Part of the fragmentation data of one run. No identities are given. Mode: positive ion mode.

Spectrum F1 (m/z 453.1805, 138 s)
195.0342 | 72
217.0172 | 126
239.1481 | 96
259.0634 | 537
295.1911 | 251
312.0175 | 44
313.2047 | 999
319.1917 | 174
331.2177 | 72
336.2209 | 73
354.2000 | 47
355.2415 | 47
393.2310 | 66
453.1815 | 557

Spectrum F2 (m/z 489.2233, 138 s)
195.0366 | 177
217.0172 | 292
232.9822 | 248
259.0649 | 705
269.0055 | 211
295.2012 | 178
313.2041 | 594
319.1943 | 181
393.2264 | 230
453.1856 | 885
453.3044 | 256
471.1915 | 323
471.2137 | 282
489.2259 | 999

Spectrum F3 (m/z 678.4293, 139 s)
184.0723 | 416
506.3642 | 51
524.3694 | 781
618.1841 | 81
649.3907 | 63
649.4261 | 75
678.4313 | 999

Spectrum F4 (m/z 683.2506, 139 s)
184.0726 | 209
427.0060 | 79
445.0259 | 104
524.3707 | 355
618.1832 | 46
649.3964 | 55
678.3784 | 57
678.4340 | 999
683.2498 | 144

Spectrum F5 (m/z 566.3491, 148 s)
195.0340 | 60
196.0392 | 44
341.3048 | 46
371.0544 | 119
372.0566 | 218
425.3251 | 798
487.2760 | 478
503.2516 | 86
524.3729 | 46
546.3514 | 999
548.3258 | 66
562.2063 | 44
562.3282 | 551
566.3434 | 609

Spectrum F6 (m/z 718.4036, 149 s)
184.0728 | 215
524.3697 | 348
622.3389 | 101
622.4058 | 999

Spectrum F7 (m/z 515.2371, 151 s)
232.9821 | 58
250.9938 | 71
269.0036 | 86
310.3102 | 82
341.3049 | 840
421.2702 | 74
464.3145 | 252
482.3234 | 999
515.2372 | 608

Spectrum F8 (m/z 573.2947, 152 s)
195.0342 | 67
250.9942 | 58
269.0042 | 155
341.3044 | 100
482.3210 | 149
514.2985 | 98
515.2389 | 999
515.4053 | 76
573.2919 | 66

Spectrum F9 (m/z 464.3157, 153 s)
59.0618 | 170
165.0912 | 142
195.0413 | 231
270.2096 | 91
293.3214 | 95
381.2166 | 323
404.2124 | 999
404.2348 | 444
428.3687 | 229

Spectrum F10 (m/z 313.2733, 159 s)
59.0639 | 54
91.0552 | 281
149.0228 | 999
205.0854 | 184
289.9518 | 75
295.3007 | 63
313.2748 | 842

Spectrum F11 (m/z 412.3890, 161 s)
59.0637 | 999
195.0363 | 93
217.0182 | 157
218.0209 | 122
228.1998 | 48
237.0807 | 200
301.2906 | 53
311.0158 | 47
319.3012 | 207
336.3275 | 312
354.2994 | 50
354.3355 | 435
355.3206 | 77
412.3884 | 701

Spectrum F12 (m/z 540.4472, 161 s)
184.0723 | 82
217.0182 | 130
218.0219 | 82
237.0802 | 75
319.3025 | 155
327.2014 | 346
336.3249 | 247
354.2652 | 67
354.3370 | 410
355.3169 | 52
412.3093 | 77
412.3902 | 999
523.4344 | 71
540.4480 | 676

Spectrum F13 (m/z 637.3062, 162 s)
327.2020 | 32
337.0237 | 71
393.0878 | 62
412.3911 | 76
469.1150 | 32
525.1795 | 158
540.3924 | 63
540.4438 | 97
581.2400 | 531
637.3061 | 999

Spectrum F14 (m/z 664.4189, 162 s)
184.0731 | 327
525.1824 | 14
581.2399 | 43
637.3034 | 83
650.4325 | 107
664.4185 | 999

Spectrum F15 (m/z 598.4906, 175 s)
294.3165 | 248
312.3267 | 121
371.2262 | 41
448.3181 | 126
466.3282 | 837
581.4619 | 260
598.4892 | 999

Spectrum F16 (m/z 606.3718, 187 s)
184.0730 | 24
215.0913 | 238
217.0178 | 53
218.0209 | 32
294.3170 | 47
307.3017 | 21
392.2928 | 343
411.0500 | 20
412.0494 | 42
430.0468 | 22
465.3583 | 93
588.0558 | 34
588.3698 | 19
606.3774 | 999

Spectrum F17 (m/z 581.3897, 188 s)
59.0638 | 112
184.0728 | 18
195.0353 | 67
197.0778 | 128
371.0500 | 51
439.3394 | 33
440.3177 | 17
440.3452 | 65
505.4087 | 18
533.2012 | 17
539.9508 | 22
563.3547 | 49
563.3779 | 19
581.3928 | 999

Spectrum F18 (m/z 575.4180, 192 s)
232.9816 | 50
250.9928 | 64
253.2519 | 196
269.0041 | 115
271.2609 | 54
327.2895 | 999
345.3000 | 186
387.3022 | 49
517.2533 | 838
575.4115 | 428

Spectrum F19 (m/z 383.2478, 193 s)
323.2253 | 102
327.2899 | 96
341.2361 | 111
367.2821 | 999

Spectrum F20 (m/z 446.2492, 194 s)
217.0184 | 130
309.2099 | 350
323.2272 | 241
327.2213 | 991
341.2368 | 601
345.2289 | 71
383.2470 | 252
405.2271 | 343
411.0479 | 104
443.2691 | 999
443.3372 | 99

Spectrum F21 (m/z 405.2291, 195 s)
195.0369 | 130
211.0299 | 60
323.2272 | 588
341.2370 | 999
359.2486 | 75
364.2513 | 62
383.2833 | 44
405.2287 | 311

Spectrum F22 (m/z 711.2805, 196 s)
195.0378 | 36
232.9859 | 36
269.0027 | 45
323.2266 | 226
341.2357 | 583
342.9210 | 52
359.2439 | 49
360.9286 | 43
383.2806 | 58
405.2278 | 224
427.0109 | 369
445.0220 | 780
651.1396 | 37
711.2858 | 999

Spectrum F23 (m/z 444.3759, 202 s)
216.1378 | 72
231.1471 | 44
361.1982 | 41
375.2077 | 142
377.2252 | 73
409.3084 | 52
418.2633 | 42
427.3127 | 45
433.2860 | 999

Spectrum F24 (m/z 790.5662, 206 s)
177.0904 | 152
184.0729 | 263
399.3646 | 155
403.3586 | 213
417.3748 | 231
427.3569 | 226
445.3673 | 999
463.3786 | 925
772.5552 | 143

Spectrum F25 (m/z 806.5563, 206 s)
184.0726 | 267
403.3573 | 32
427.3553 | 33
445.3664 | 142
463.3784 | 120
772.5532 | 132
790.5594 | 623
806.5573 | 999

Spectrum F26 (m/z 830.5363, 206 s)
184.0727 | 178
441.9867 | 40
445.3689 | 50
463.3801 | 42
618.0014 | 96
772.5452 | 55
790.5627 | 322
806.5549 | 892
812.0405 | 47
812.5307 | 52
830.5397 | 999

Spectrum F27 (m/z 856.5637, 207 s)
184.0730 | 112
618.0113 | 116
790.5568 | 99
806.5572 | 320
812.5397 | 63
830.5475 | 819
838.5446 | 54
856.5605 | 999

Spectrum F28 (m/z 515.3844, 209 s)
59.0628 | 114
177.0896 | 116
399.3657 | 114
403.3558 | 151
417.3721 | 121
427.3615 | 87
439.3206 | 67
445.3653 | 645
463.3759 | 999
480.3305 | 176
480.3974 | 112
515.3823 | 191

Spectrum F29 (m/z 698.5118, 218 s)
227.1275 | 115
381.2306 | 39
399.2382 | 192
491.3757 | 44
493.3887 | 123
509.3859 | 130
557.4280 | 44
565.4084 | 19
656.1702 | 63
656.3257 | 21
663.4857 | 260
680.4396 | 36
681.4963 | 20
698.5187 | 999

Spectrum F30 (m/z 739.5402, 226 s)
59.0641 | 73
347.3170 | 366
365.3235 | 75
383.3314 | 153
401.3414 | 999
433.3765 | 77
433.3998 | 73
450.1895 | 80
450.2346 | 77
450.2751 | 84
450.3158 | 50
450.3467 | 139
450.4175 | 132
598.4857 | 76

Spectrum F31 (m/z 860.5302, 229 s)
184.0727 | 151
694.3957 | 68
788.5428 | 999
860.5330 | 889

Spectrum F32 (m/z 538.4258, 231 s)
59.0644 | 114
197.0782 | 155
363.3199 | 140
379.3605 | 324
389.3411 | 122
421.3673 | 707
431.3519 | 167
449.3632 | 331
462.3582 | 195
467.3699 | 407
477.3584 | 414
495.3662 | 452
512.3962 | 736
538.4244 | 999

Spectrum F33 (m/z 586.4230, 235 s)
155.1043 | 59
195.0363 | 291
196.0369 | 94
313.1629 | 410
397.2954 | 300
411.3065 | 32
425.3246 | 49
453.3492 | 54
467.3695 | 624
586.4289 | 999

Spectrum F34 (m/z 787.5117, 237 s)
184.0726 | 152
646.4815 | 45
780.5402 | 979
787.5225 | 999

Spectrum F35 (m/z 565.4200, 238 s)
165.0900 | 116
195.0353 | 301
205.1218 | 48
310.9976 | 53
329.0072 | 113
371.0541 | 999
423.3254 | 458
565.4222 | 50

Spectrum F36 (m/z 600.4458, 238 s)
195.0355 | 258
268.9489 | 43
310.9983 | 61
327.1824 | 55
329.0093 | 166
353.0457 | 63
371.0539 | 999
423.3261 | 198
467.3717 | 70
565.0856 | 61
565.4178 | 80
600.4416 | 105

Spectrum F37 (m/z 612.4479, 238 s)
195.0352 | 115
313.1645 | 120
327.1811 | 178
329.0060 | 170
371.0541 | 999
411.3150 | 169
423.3194 | 237
467.3718 | 282
493.3870 | 177
565.0931 | 56
565.4206 | 80
600.3438 | 57
600.4477 | 438
612.4490 | 421

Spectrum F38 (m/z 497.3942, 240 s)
59.0634 | 200
423.3274 | 58
463.3189 | 999
497.3963 | 187

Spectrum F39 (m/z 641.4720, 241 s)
59.0625 | 48
195.0359 | 77
371.0522 | 71
463.3170 | 999
497.3939 | 416
641.4732 | 294

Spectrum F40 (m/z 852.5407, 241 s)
184.0719 | 168
371.0511 | 212
463.3186 | 999
497.3967 | 360
507.3706 | 216
605.4639 | 205
616.1767 | 153
641.3928 | 326
641.4357 | 137
641.4707 | 764
641.5139 | 472
817.5488 | 227
834.5278 | 147
835.6028 | 174

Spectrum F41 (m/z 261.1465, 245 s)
98.9761 | 999
99.9780 | 241
140.0060 | 333
141.0042 | 143
158.9955 | 443
159.0337 | 544
160.0187 | 152
160.0381 | 470
177.0079 | 160
178.0484 | 429
201.0461 | 840
201.0675 | 811
219.0767 | 238
261.1440 | 195

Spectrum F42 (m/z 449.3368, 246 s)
59.0632 | 999
149.0247 | 94
167.0341 | 43
195.0328 | 47
255.0007 | 54
279.1602 | 116
312.3018 | 61
391.2841 | 412
436.2909 | 53
436.3412 | 105
449.3302 | 566

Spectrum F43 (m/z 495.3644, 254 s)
59.0633 | 47
195.0349 | 561
259.0643 | 43
268.9511 | 78
310.9953 | 113
329.0081 | 251
353.0446 | 87
371.0540 | 999
371.2430 | 62
371.3135 | 50
393.0014 | 52
409.0172 | 43
413.2622 | 64
495.3694 | 321

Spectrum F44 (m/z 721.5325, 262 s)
59.0641 | 127
355.0663 | 35
355.2148 | 177
371.0987 | 64
429.1032 | 46
439.3450 | 105
467.3742 | 135
569.3510 | 33
628.2370 | 28
628.4432 | 151
628.4808 | 313
628.5167 | 58
703.5287 | 69
721.5372 | 999

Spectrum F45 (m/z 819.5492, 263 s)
184.0733 | 402
702.4687 | 68
754.5375 | 57
756.5529 | 548
772.5466 | 645
790.5566 | 999
801.5806 | 77

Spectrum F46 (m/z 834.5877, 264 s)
184.0736 | 163
649.5195 | 16
678.4732 | 29
756.5559 | 67
772.5527 | 94
790.5590 | 133
798.5696 | 14
799.5724 | 24
800.5804 | 23
801.5821 | 50
816.5804 | 14
819.5894 | 341
834.5871 | 999

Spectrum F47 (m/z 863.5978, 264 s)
184.0730 | 80
819.5904 | 122
834.5854 | 999
863.5875 | 340

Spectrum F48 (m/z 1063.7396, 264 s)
800.5829 | 10
819.5907 | 26
834.5875 | 232
863.5793 | 172
863.6342 | 46
1063.7377 | 999

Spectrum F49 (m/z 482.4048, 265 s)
195.0425 | 92
239.1469 | 163
283.1754 | 404
288.2463 | 67
378.2767 | 64
419.3529 | 270
438.3900 | 124
447.3735 | 70
461.3583 | 85
479.2527 | 72
479.3020 | 135
479.3736 | 999
479.4041 | 257
479.4605 | 58

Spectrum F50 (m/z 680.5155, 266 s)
259.2421 | 75
283.1782 | 128
383.2444 | 441
423.3353 | 103
461.3601 | 93
465.3139 | 144
479.3722 | 332
482.4391 | 88
483.3018 | 99
483.3447 | 999
483.3772 | 110
491.3747 | 466
645.4623 | 106
680.5120 | 947

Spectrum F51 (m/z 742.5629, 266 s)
313.2743 | 110
383.2419 | 363
423.3257 | 94
468.3281 | 78
479.3723 | 141
482.4081 | 210
483.3441 | 368
491.3714 | 468
663.4622 | 112
680.3947 | 79
680.4704 | 227
680.5104 | 999
707.5192 | 104
742.5535 | 261

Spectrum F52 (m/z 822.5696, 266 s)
184.0717 | 619
383.2433 | 114
483.3520 | 204
491.3754 | 333
680.3296 | 175
680.5084 | 721
707.5042 | 96
742.4747 | 430
742.5270 | 757
742.5592 | 411
769.5145 | 130
769.5702 | 100
804.5570 | 999
804.5944 | 152

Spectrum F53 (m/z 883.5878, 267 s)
184.0735 | 68
680.5039 | 44
742.5300 | 96
804.5561 | 185
822.5606 | 999
883.6005 | 900

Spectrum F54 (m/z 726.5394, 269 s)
338.3380 | 604
360.3202 | 282
361.3235 | 637
505.4035 | 713
519.2480 | 471
519.3113 | 999
519.3745 | 215
519.4114 | 943
519.4883 | 359
668.4694 | 302
691.4739 | 219
691.5037 | 207
708.4609 | 365
709.5059 | 228

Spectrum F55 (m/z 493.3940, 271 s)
59.0631 | 107
340.3491 | 70
344.3520 | 84
360.3238 | 999
367.3354 | 124
385.2718 | 512
385.3453 | 296
433.0208 | 67
493.3976 | 352

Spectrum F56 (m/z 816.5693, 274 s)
184.0725 | 176
394.2976 | 24
436.3073 | 42
657.5067 | 9
758.5716 | 11
780.5466 | 17
782.5675 | 85
798.5637 | 137
799.5688 | 8
816.5719 | 999

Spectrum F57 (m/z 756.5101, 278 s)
184.0723 | 191
293.2102 | 28
437.2566 | 175
469.3233 | 30
469.3579 | 33
469.3905 | 30
493.3856 | 77
547.4075 | 134
615.4967 | 132
735.5409 | 30
736.4297 | 37
736.4606 | 34
736.5335 | 292
756.5163 | 999

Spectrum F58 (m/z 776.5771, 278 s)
184.0710 | 173
437.2565 | 85
469.3256 | 79
493.3903 | 57
547.4006 | 83
615.4923 | 168
617.5085 | 75
736.4350 | 74
736.4828 | 51
736.5351 | 189
756.5198 | 999
756.5793 | 82
758.5715 | 50

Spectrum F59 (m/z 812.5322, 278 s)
184.0731 | 350
617.9987 | 92
635.5047 | 96
736.5532 | 95
756.5174 | 557
756.5518 | 289
758.5473 | 137
772.5507 | 207
776.5220 | 434
776.5672 | 196
790.4699 | 122
790.5595 | 999
794.5501 | 135
812.5298 | 320

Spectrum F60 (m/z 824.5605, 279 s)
184.0717 | 69
756.5611 | 79
776.5466 | 63
790.5583 | 167
804.5648 | 65
806.5560 | 119
812.2031 | 69
812.5579 | 338
812.6200 | 56
822.5635 | 999
824.5674 | 489

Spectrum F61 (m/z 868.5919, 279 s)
184.0703 | 125
618.1942 | 48
665.5062 | 70
736.5283 | 47
756.5242 | 103
772.5259 | 56
790.4688 | 59
790.5605 | 169
806.5668 | 203
812.5620 | 186
812.6195 | 80
822.5601 | 999
824.4948 | 86
824.5660 | 865

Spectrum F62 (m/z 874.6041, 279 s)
184.0726 | 302
575.5052 | 109
790.5622 | 124
806.5578 | 95
812.5441 | 140
812.5802 | 117
816.5685 | 92
822.4996 | 94
822.5601 | 685
822.6047 | 122
824.5534 | 330
824.5921 | 448
868.5263 | 303
868.6059 | 999

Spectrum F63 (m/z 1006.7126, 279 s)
643.4631 | 34
806.5651 | 54
822.5659 | 93
824.5421 | 34
824.5686 | 34
868.5651 | 79
868.6216 | 107
874.5811 | 405
874.6406 | 40
874.7881 | 64
877.5381 | 107
877.6133 | 494
877.7457 | 52
1006.7162 | 999

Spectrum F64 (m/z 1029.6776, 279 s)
293.2102 | 40
627.4640 | 59
822.5693 | 55
868.6141 | 48
874.5941 | 239
877.5489 | 60
877.5883 | 45
877.6252 | 145
941.5970 | 48
1006.6204 | 70
1006.7131 | 999

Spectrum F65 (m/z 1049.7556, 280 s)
874.5833 | 31
1006.7148 | 130
1029.6921 | 547
1049.7565 | 999

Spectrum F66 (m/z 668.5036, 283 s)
369.2271 | 183
395.2448 | 340
406.0792 | 68
407.2986 | 46
407.3496 | 999
407.3822 | 57
467.3721 | 83
479.3738 | 235
493.3799 | 54
493.4019 | 88
525.2839 | 181
525.3591 | 116
525.4256 | 397
668.5053 | 864

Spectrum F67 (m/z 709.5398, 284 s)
59.0630 | 143
369.2234 | 378
395.2411 | 393
407.3497 | 529
467.3689 | 187
479.3635 | 177
479.3789 | 100
493.3868 | 243
525.3486 | 109
525.4153 | 100
668.4140 | 255
668.4773 | 363
668.5150 | 999
668.5659 | 113

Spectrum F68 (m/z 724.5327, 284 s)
369.2279 | 104
395.2389 | 86
407.3503 | 182
451.2729 | 116
467.3727 | 209
479.3654 | 132
493.3849 | 144
668.4995 | 550
709.1729 | 108
709.4065 | 108
709.4577 | 484
709.5260 | 953
709.5640 | 259
724.5287 | 999

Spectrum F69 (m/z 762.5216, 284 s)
184.0720 | 159
293.2110 | 120
451.2668 | 247
467.3776 | 90
621.4841 | 102
629.4750 | 143
668.5093 | 282
689.4978 | 91
707.5138 | 83
709.5284 | 681
724.3794 | 91
724.4859 | 198
724.5396 | 999
762.5168 | 908

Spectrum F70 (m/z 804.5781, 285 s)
184.0717 | 455
435.3123 | 61
467.3753 | 62
619.5297 | 172
621.4899 | 113
629.4716 | 66
663.4998 | 115
709.5348 | 100
724.5373 | 375
762.5425 | 999
762.6043 | 127
770.5693 | 310
786.5188 | 102
786.5667 | 360

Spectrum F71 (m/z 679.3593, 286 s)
59.0628 | 111
223.0498 | 112
419.3145 | 145
427.0135 | 123
445.0252 | 347
509.1884 | 257
565.2410 | 166
603.0184 | 123
603.0410 | 90
621.0407 | 504
621.3065 | 737
621.4808 | 220
621.5201 | 101
679.3645 | 999

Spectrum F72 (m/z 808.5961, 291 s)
184.0728 | 313
337.2778 | 82
463.3048 | 67
585.4933 | 122
613.4827 | 80
614.1806 | 119
623.5028 | 999
629.4771 | 56
726.5138 | 717
757.5411 | 72
773.5665 | 162
790.5380 | 74
790.5804 | 76
791.5537 | 63

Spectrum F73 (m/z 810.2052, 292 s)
616.1743 | 819
623.5067 | 229
773.5590 | 42
808.5797 | 999
810.2047 | 743

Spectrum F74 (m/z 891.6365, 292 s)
59.0639 | 42
505.2281 | 89
507.2474 | 95
616.1754 | 999
623.5048 | 46
808.5162 | 42
808.5485 | 58
808.5873 | 235
810.2064 | 877
810.5114 | 87
810.5682 | 172
810.6152 | 44

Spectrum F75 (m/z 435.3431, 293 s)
59.0616 | 135
147.1193 | 39
163.1485 | 82
179.1047 | 43
191.0977 | 132
191.1065 | 132
205.1286 | 46
417.3517 | 130
435.3433 | 999

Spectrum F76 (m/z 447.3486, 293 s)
59.0636 | 90
139.0389 | 131
181.0480 | 246
195.0353 | 572
253.0881 | 396
371.0491 | 77
405.3631 | 86
417.3319 | 79
417.3674 | 64
419.3766 | 85
429.3605 | 100
429.3790 | 74
435.3471 | 227
447.3463 | 999

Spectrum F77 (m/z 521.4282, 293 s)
59.0621 | 375
195.0356 | 347
253.0889 | 222
389.0659 | 209
417.3719 | 180
419.3495 | 204
445.3601 | 361
445.3864 | 205
447.3502 | 999
447.3786 | 261
447.4178 | 133
463.3458 | 314
463.3754 | 559
521.4294 | 362

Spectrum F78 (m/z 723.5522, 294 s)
59.0635 | 116
195.0369 | 27
264.2664 | 23
294.2775 | 26
445.3676 | 64
447.3482 | 107
447.3697 | 55
463.3395 | 32
463.3778 | 61
521.3461 | 162
521.4186 | 39
521.4616 | 49
665.5266 | 29
723.5491 | 999

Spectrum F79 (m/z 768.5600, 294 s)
447.3495 | 43
463.3177 | 49
521.4094 | 40
521.4327 | 42
723.4712 | 101
723.5494 | 999
768.5560 | 771

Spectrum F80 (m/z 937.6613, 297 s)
627.4624 | 32
643.4548 | 43
805.5691 | 408
919.6700 | 149
937.6573 | 999

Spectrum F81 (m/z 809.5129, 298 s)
59.0631 | 70
184.0732 | 117
383.2421 | 215
409.2566 | 94
493.3893 | 229
615.1814 | 72
624.5079 | 236
682.5229 | 592
682.5628 | 94
699.4398 | 84
699.5191 | 999
774.5317 | 53
791.5620 | 148
792.5350 | 59

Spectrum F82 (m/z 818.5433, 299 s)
184.0733 | 241
623.5039 | 107
624.5057 | 89
682.5247 | 95
699.5367 | 89
784.5894 | 123
800.5834 | 263
809.5905 | 999

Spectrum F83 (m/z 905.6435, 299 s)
184.0728 | 34
623.5069 | 21
784.5862 | 36
800.5796 | 102
809.5815 | 85
818.5890 | 516
905.6318 | 999

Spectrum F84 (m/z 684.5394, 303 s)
227.1271 | 93
339.2875 | 75
351.2533 | 228
407.3528 | 85
418.3783 | 99
428.3891 | 613
435.3429 | 124
446.3715 | 999
493.3914 | 83
517.4210 | 91
549.4199 | 125
615.4924 | 214
633.5076 | 96
684.5370 | 885

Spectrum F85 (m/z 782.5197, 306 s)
184.0730 | 534
599.5018 | 999
607.4143 | 45
641.5101 | 84
764.5171 | 44

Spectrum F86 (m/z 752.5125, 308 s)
184.0723 | 262
293.2107 | 44
411.3102 | 17
465.2818 | 35
605.4756 | 29
615.4973 | 16
675.5421 | 348
717.5262 | 29
735.5231 | 18
738.5431 | 231
738.5955 | 28
752.5214 | 999

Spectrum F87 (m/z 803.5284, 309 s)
184.0730 | 238
675.5478 | 61
752.5234 | 281
778.5386 | 999
785.5891 | 208

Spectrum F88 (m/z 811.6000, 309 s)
184.0732 | 95
617.1764 | 112
626.5132 | 78
752.5229 | 85
776.5757 | 31
778.5378 | 288
785.5899 | 154
803.5506 | 664
811.5963 | 999

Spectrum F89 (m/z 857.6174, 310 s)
184.0724 | 125
623.5029 | 100
784.5869 | 232
800.5812 | 323
811.5981 | 99
818.5880 | 999

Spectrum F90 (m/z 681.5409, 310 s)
59.0632 | 175
146.8759 | 46
327.0562 | 17
342.9160 | 60
407.2444 | 12
410.2545 | 19
427.0048 | 41
445.0150 | 115
603.0215 | 60
603.0561 | 38
621.0464 | 143
621.3317 | 23
628.2742 | 23
681.5458 | 999

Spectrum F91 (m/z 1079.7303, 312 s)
623.5038 | 205
808.5187 | 138
808.5856 | 104
1079.7230 | 999

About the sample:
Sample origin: Rattus norvegicus
Study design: Rats received bilateral rotator cuff tears of the supraspinatus muscle. Muscle lipidomes were profiled at 0, 10, 30 and 60 days after surgery to follow changes over time.
Preparation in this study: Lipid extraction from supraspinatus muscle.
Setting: left shoulder
Health: rotator cuff tear
Material: supraspinatus muscle
Time: 60 days after surgery
Dataset: Metabolomics Workbench ST000666 - GNPS - Rat Rotator Cuff Lipidomics
Tags: Metabolomics Workbench, ST000666, MS analysis
